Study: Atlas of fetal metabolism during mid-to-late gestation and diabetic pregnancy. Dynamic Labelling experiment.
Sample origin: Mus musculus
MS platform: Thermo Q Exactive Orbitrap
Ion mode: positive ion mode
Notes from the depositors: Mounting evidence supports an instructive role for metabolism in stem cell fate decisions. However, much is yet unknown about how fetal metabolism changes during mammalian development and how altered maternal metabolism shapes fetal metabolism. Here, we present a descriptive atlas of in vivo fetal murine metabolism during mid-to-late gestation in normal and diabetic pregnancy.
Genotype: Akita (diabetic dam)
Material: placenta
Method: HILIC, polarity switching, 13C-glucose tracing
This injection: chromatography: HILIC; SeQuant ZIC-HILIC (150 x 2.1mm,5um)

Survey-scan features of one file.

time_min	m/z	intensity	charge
14.66	164.9201	4.4e3	-
14.72	120.0235	6.9e4	-
14.72	255.2308	2.9e3	-
14.72	268.1030	2.5e3	-
14.77	192.1225	4.8e3	-
14.77	166.0859	3.2e3	-
14.83	362.0215	4.0e3	-
14.83	453.8780	4.0e3	-
14.83	199.1435	2.9e3	-
14.83	250.9932	2.9e3	-
14.89	112.1084	8.3e3	-
14.89	252.6640	5.5e3	-
14.89	141.1019	3.2e3	-
14.89	215.1020	2.7e3	-
14.89	167.1426	2.4e3	-
14.94	316.1870	6.9e3	-
14.94	212.1113	4.0e3	-
15.00	113.1091	4.7e3	-
15.00	444.8457	4.5e3	-
15.00	380.8724	3.8e3	-
15.00	212.1638	3.3e3	-
15.00	250.9992	2.7e3	-
15.05	140.0703	4.8e3	-
15.05	129.1020	2.4e3	-
15.11	212.0838	2.2e4	-
15.11	241.2154	3.2e3	-
15.16	280.2625	2.6e3	-
15.22	112.1173	3.1e3	-
15.22	145.0968	3.0e3	-
15.22	85.0764	3.0e3	-
15.27	369.0216	3.7e3	-
15.27	544.8043	3.4e3	-
15.27	253.1788	3.2e3	-
15.27	202.1068	2.9e3	-
15.33	129.9567	2.9e3	-
15.44	149.1321	3.5e3	-
15.50	338.8686	3.2e3	-
15.50	440.8354	2.9e3	-
15.50	206.0664	2.6e3	-
15.55	194.1374	3.5e3	-
